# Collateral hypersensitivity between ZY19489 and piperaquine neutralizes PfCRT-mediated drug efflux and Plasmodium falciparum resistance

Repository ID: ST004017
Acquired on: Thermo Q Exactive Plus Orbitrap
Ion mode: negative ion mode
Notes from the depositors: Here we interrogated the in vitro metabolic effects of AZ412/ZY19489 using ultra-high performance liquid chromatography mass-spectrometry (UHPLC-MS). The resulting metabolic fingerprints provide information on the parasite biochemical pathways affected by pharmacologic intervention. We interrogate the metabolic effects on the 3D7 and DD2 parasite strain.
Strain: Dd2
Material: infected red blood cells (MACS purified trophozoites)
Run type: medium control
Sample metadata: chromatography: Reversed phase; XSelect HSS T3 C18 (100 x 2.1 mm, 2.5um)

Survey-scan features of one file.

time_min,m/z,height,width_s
20.18,322.203,2.2e5,13
20.18,467.277,7.6e4,25
20.18,416.277,6.7e4,12
20.19,527.433,1.9e5,4
20.19,396.233,8.9e4,4
20.19,527.443,8.0e4,9
20.19,371.234,7.2e4,4
20.19,438.244,7.1e4,3
20.19,410.303,6.1e4,10
20.20,299.190,6.0e5,5
20.20,357.240,4.7e5,6
20.20,426.877,4.7e5,5
20.20,486.898,3.8e5,5
20.20,432.868,2.9e5,5
20.20,466.848,2.4e5,5
20.20,492.889,2.3e5,5
20.20,318.905,1.7e5,5
20.20,429.334,1.7e5,16
20.20,316.908,1.3e5,4
20.20,293.143,1.2e5,6
20.20,333.196,1.2e5,6
20.20,397.230,1.1e5,5
20.20,474.880,1.1e5,3
20.20,462.854,1.1e5,4
20.20,320.902,9.4e4,3
20.20,405.290,8.0e4,12
20.20,255.197,7.0e4,6
20.20,434.865,6.6e4,2
20.20,344.209,6.4e4,8
20.21,355.297,3.6e5,16
20.21,266.213,2.6e5,17
20.21,464.851,2.2e5,5
20.21,402.266,1.8e5,12
20.21,299.206,1.7e5,6
20.21,451.282,1.5e5,47
20.21,390.248,1.4e5,6
20.21,418.292,1.4e5,5
20.21,468.845,1.2e5,5
20.21,364.261,1.2e5,6
20.21,336.177,9.2e4,7
20.21,386.275,7.9e4,7
20.21,476.877,7.7e4,3
20.21,353.318,7.7e4,17
20.21,493.402,6.4e4,4
20.21,389.252,6.3e4,4
20.21,334.180,2.5e5,11
20.21,406.261,1.9e5,34
20.21,344.224,1.7e5,12
20.21,441.370,1.7e5,7
20.21,635.549,1.1e5,5
20.21,355.269,6.9e4,3
20.22,429.326,1.7e5,7
20.22,441.407,7.8e4,14
20.22,473.396,6.3e4,5
20.23,470.397,1.9e5,6
20.23,252.197,1.8e5,21
20.23,433.346,1.6e5,7
20.23,254.249,1.0e5,6
20.23,305.049,9.9e4,43
20.23,311.198,8.2e4,3
20.23,393.349,6.3e4,4
20.24,262.181,5.7e5,5
20.24,427.282,5.2e5,11
20.24,265.181,4.2e5,5
20.24,477.353,3.1e5,5
20.24,337.287,2.7e5,5
20.24,403.238,2.5e5,10
20.24,296.223,2.3e5,14
20.24,515.332,2.2e5,5
20.24,476.357,1.5e5,5
20.24,447.287,1.1e5,58
20.24,514.336,1.1e5,4
20.24,491.313,9.5e4,61
20.24,405.235,7.2e4,6
20.24,275.058,6.9e4,25
20.24,307.042,6.6e4,24
20.25,264.164,1.5e5,4
20.25,257.176,9.0e4,3
20.25,567.439,7.9e4,3
20.26,654.544,3.4e5,3
20.26,451.318,2.6e5,24
20.26,373.263,2.2e5,5
20.26,315.229,1.6e5,6
20.26,455.313,1.4e5,50
20.26,345.240,1.4e5,7
20.26,389.282,8.9e4,14
20.26,419.233,8.8e4,10
20.26,298.158,8.7e4,4
20.26,391.296,7.8e4,4
20.26,277.050,7.6e4,23
20.26,329.209,6.7e4,2
20.27,449.303,6.1e5,11
20.27,425.259,2.7e5,8
20.27,371.248,2.3e5,6
20.27,376.250,1.8e5,16
20.27,509.360,1.7e5,6
20.27,351.206,1.5e5,6
20.27,427.274,1.2e5,6
20.27,304.169,1.2e5,4
20.27,565.423,1.2e5,2
20.27,362.230,1.0e5,4
20.27,269.213,9.2e4,3
20.27,313.079,8.9e4,3
20.27,373.244,7.1e4,5
20.27,432.301,7.0e4,10
20.27,513.391,6.9e4,5
20.27,562.423,6.6e4,3
20.28,440.258,2.0e5,17
20.28,365.318,1.3e5,6
20.28,331.233,7.2e4,8
20.28,358.216,7.1e4,9
20.29,465.370,3.0e5,5
20.29,288.218,2.5e5,6
20.29,344.200,1.3e5,5
20.29,471.264,1.0e5,46
20.29,495.308,7.0e4,58
20.30,372.287,3.1e5,6
20.30,467.313,1.9e5,26
20.30,388.227,1.7e5,7
20.30,431.292,1.3e5,18
20.30,436.271,1.3e5,66
20.30,320.307,1.2e5,5
20.30,331.216,1.0e5,4
20.30,497.397,8.0e4,27
20.30,350.217,8.0e4,3
20.30,380.329,7.5e4,9
20.31,644.961,3.4e5,5
20.31,439.274,3.0e5,6
20.31,322.197,3.0e5,8
20.31,405.277,2.7e5,28
20.31,443.269,1.8e5,10
20.31,308.200,1.8e5,5
20.31,295.239,1.5e5,5
20.31,334.216,1.3e5,5
20.31,441.271,1.1e5,4
20.31,351.302,1.0e5,5
20.31,427.255,7.9e4,8
20.31,366.277,7.5e4,9
20.31,273.227,7.5e4,3
20.31,349.222,7.3e4,11
20.31,445.284,6.8e4,10
20.31,327.218,6.6e4,4
20.32,479.386,3.3e5,8
20.32,258.198,2.3e5,5
20.32,358.239,9.7e4,7
20.32,408.324,8.4e4,9
20.32,350.307,7.0e4,3
20.32,466.293,6.2e4,3
20.33,365.281,3.0e5,13
20.33,432.276,1.4e5,8
20.33,356.300,8.5e4,14
20.33,337.227,8.1e4,3
20.33,459.288,7.2e4,31
20.34,361.271,5.3e5,5
20.34,321.204,1.5e5,9
20.34,616.545,8.9e4,9
20.34,452.322,7.5e4,23
20.34,408.295,7.0e4,6
20.34,428.277,7.0e4,9
20.35,310.239,4.4e5,6
20.35,368.200,3.7e5,5
20.35,264.197,3.7e5,12
20.35,281.224,2.4e5,6
20.35,361.250,1.4e5,10
20.35,411.360,1.3e5,6
20.35,398.234,1.1e5,5
20.35,397.237,8.0e4,3
20.36,464.302,3.9e5,6
20.36,291.161,1.8e5,5
20.36,263.165,1.6e5,6
20.36,571.166,1.5e5,5
20.36,285.207,1.2e5,6
20.36,416.264,7.7e4,5
20.37,465.298,4.2e5,7
20.37,294.208,2.5e5,6
20.37,329.282,1.4e5,14
20.37,313.239,8.0e4,9
20.37,495.381,7.7e4,8
20.37,265.192,6.9e4,4
20.37,373.250,6.6e4,5
20.38,338.271,2.2e5,9
20.38,294.244,1.9e5,5
20.38,377.258,1.8e5,10
20.38,429.370,1.5e5,13
20.38,429.253,1.3e5,10
20.38,378.266,1.1e5,7
20.38,341.282,8.1e4,20
20.38,448.308,7.7e4,4
20.38,333.255,7.7e4,24
20.38,442.293,7.3e4,5
20.38,275.166,6.6e4,2
20.38,407.328,6.5e4,14
20.39,453.298,3.2e5,7
20.39,434.292,1.1e5,9
20.39,374.211,7.1e4,7
20.39,307.203,6.5e4,3
20.40,484.376,1.7e5,6
20.40,460.332,1.1e5,5
20.40,433.321,8.9e4,10
20.40,306.185,8.9e4,3
20.41,405.253,3.3e5,8
20.41,332.201,3.0e5,5
20.41,445.321,2.0e5,12
20.41,528.475,1.2e5,12
20.41,556.470,1.2e5,8
20.41,458.268,9.8e4,6
20.41,431.305,9.4e4,10
20.41,399.243,8.1e4,12
20.41,286.239,7.7e4,9
20.41,486.392,7.1e4,29
20.41,508.412,6.6e4,3
20.41,386.292,6.2e4,5
20.41,379.255,6.2e4,5
20.42,465.370,3.8e5,6
20.42,407.250,9.2e4,7
20.42,386.271,8.3e4,8
20.42,430.301,7.8e4,16
20.42,358.280,6.7e4,7
20.42,449.267,6.6e4,5
20.42,497.324,6.6e4,67
20.43,412.271,3.0e5,8
20.43,413.104,2.9e5,5
20.43,277.229,1.5e5,6
20.43,422.248,8.4e4,6
20.43,426.323,8.1e4,7
20.43,473.125,7.5e4,3
20.43,257.213,7.4e4,6
20.44,408.276,4.3e5,7
20.44,446.292,2.8e5,8
20.44,434.256,1.6e5,8
20.44,380.292,1.0e5,7
20.45,375.236,1.7e5,5
20.45,334.287,8.8e4,4
20.45,387.324,8.7e4,12
20.46,376.233,3.4e5,5
20.46,302.190,2.9e5,5
20.46,370.344,1.2e5,5
20.46,487.319,8.7e4,65
20.46,492.334,8.0e4,4
20.46,349.208,8.0e4,4
20.46,406.321,8.0e4,3
20.47,371.256,5.8e5,5
20.47,341.318,5.8e5,10
20.47,401.303,5.7e5,8
20.47,375.266,5.1e5,5
20.47,347.211,2.9e5,4
20.47,426.242,2.9e5,6
20.47,345.232,2.7e5,5
20.47,377.295,1.9e5,9
20.47,309.255,1.9e5,5
20.47,537.428,1.8e5,5
20.47,373.263,1.6e5,6
20.47,473.279,1.2e5,11
20.47,347.229,1.1e5,4
20.47,400.227,1.1e5,6
20.47,471.300,1.0e5,11
20.47,485.279,8.4e4,5
20.47,358.216,7.7e4,7
20.47,388.282,7.5e4,2
20.47,349.222,6.8e4,2
20.47,509.324,6.5e4,30
20.47,398.311,6.5e4,6
20.47,349.227,6.4e4,9
20.48,272.223,5.9e5,5
20.48,424.271,3.2e5,8
20.48,461.303,2.8e5,8
20.48,390.262,2.7e5,6
20.48,308.200,2.3e5,5
20.48,441.298,2.0e5,9
20.48,414.242,1.5e5,8
20.48,466.293,1.4e5,5
20.48,417.253,1.2e5,7
20.48,529.348,9.2e4,5
20.48,385.227,8.4e4,6
20.48,339.302,7.9e4,24
20.48,337.323,7.8e4,8
20.48,310.197,7.5e4,3
20.48,419.269,7.2e4,38
20.48,268.156,6.7e4,30
20.48,444.309,6.6e4,35
20.48,412.227,6.2e4,3
20.48,416.277,2.5e5,6
20.48,443.277,6.8e4,6
20.50,455.423,5.1e5,13
20.50,424.344,2.4e5,7
20.50,474.263,1.6e5,8
20.50,392.259,1.5e5,9
20.50,383.329,1.3e5,5
20.50,313.250,1.1e5,9
20.50,417.290,9.6e4,10
20.50,630.561,8.9e4,8
20.50,462.306,8.9e4,8
20.50,401.281,8.7e4,31
20.50,484.449,8.0e4,7
20.50,467.386,7.5e4,23
20.50,346.224,6.2e4,5
20.51,334.239,4.6e5,10
20.51,437.339,2.0e5,6
20.51,277.181,1.4e5,6
20.51,360.219,1.3e5,8
20.51,443.313,1.0e5,44
20.51,505.329,1.0e5,58
20.51,416.266,8.0e4,6
20.51,410.303,7.9e4,12
20.51,517.440,7.4e4,10
20.51,353.318,7.0e4,7
20.52,407.269,1.5e5,11
20.52,305.176,1.4e5,5
20.52,384.232,8.3e4,9
20.53,398.255,1.7e5,13
20.53,495.454,1.4e5,14
20.53,416.302,1.3e5,7
20.53,554.455,1.1e5,13
20.53,433.248,9.2e4,10
20.53,466.318,6.2e4,12
20.54,385.344,1.6e5,15
20.54,398.275,7.4e4,17
20.55,413.375,1.4e5,10
20.55,335.229,9.3e4,5
20.55,408.259,8.8e4,5
20.56,262.182,3.7e5,5
20.56,333.232,2.8e5,5
20.56,422.292,2.4e5,23
20.56,466.366,2.0e5,5
20.56,445.321,1.5e5,7
20.56,297.255,8.8e4,4
20.56,436.319,7.8e4,12
20.57,375.243,4.8e5,6
20.57,465.334,3.9e5,11
20.57,307.159,3.3e5,5
20.57,457.329,9.5e4,11
20.57,257.166,6.9e4,4
20.58,354.266,5.2e5,6
20.58,385.272,3.9e5,6
20.58,339.266,1.9e5,7
20.58,694.958,8.3e4,3
20.58,449.352,7.4e4,9
20.59,269.213,4.5e5,6
20.59,465.298,4.5e5,5
20.59,420.276,3.0e5,25
20.59,441.290,1.9e5,8
20.59,298.239,1.7e5,8
20.59,482.313,1.0e5,9
20.59,417.298,8.6e4,14
20.59,315.255,8.1e4,4
20.59,336.219,6.5e4,22
20.59,324.255,6.5e4,28
20.60,336.255,2.8e5,13
20.60,422.340,2.4e5,5
20.60,458.269,1.4e5,8
20.60,441.253,1.2e5,8
20.60,364.262,7.6e4,5
20.60,415.274,6.4e4,9
20.61,335.211,4.0e5,10
20.61,337.209,1.2e5,10
20.61,508.413,6.3e4,5
20.62,381.313,6.4e4,5
20.63,297.153,2.5e5,7
20.63,333.227,1.5e5,9
20.63,494.397,1.3e5,9
20.63,491.350,1.1e5,42
20.63,414.334,8.1e4,5
20.64,426.243,2.4e5,6
20.64,374.234,2.1e5,5
20.64,467.277,2.0e5,5
20.64,405.313,1.6e5,9
20.64,380.293,6.4e4,5
20.65,362.235,6.2e5,5
20.65,266.213,4.9e5,9
20.65,368.245,4.4e5,6
20.65,464.302,4.2e5,5
20.65,441.407,1.8e5,15
20.65,404.222,1.3e5,5
20.65,372.276,1.1e5,12
20.65,375.279,1.1e5,20
20.65,456.253,1.0e5,32
20.65,267.197,9.7e4,5
20.65,461.315,8.4e4,24
20.65,352.214,6.9e4,5
20.65,449.340,6.7e4,25
20.65,429.277,6.7e4,19
20.65,415.238,6.5e4,5
20.65,445.285,6.2e4,54
20.65,478.338,6.2e4,5
20.66,554.527,2.5e5,6
20.66,254.249,2.1e5,5
20.66,423.287,2.0e5,62
20.66,254.177,1.7e5,5
20.66,363.266,1.2e5,48
20.66,313.182,8.1e4,4
20.66,410.365,7.4e4,11
20.67,393.349,3.6e5,6
20.67,552.475,7.1e4,11
20.68,397.308,4.9e5,6
20.68,425.339,4.6e5,6
20.68,378.229,3.3e5,6
20.68,407.292,3.1e5,7
20.68,493.329,1.9e5,12
20.68,328.286,1.6e5,10
20.68,281.196,1.6e5,6
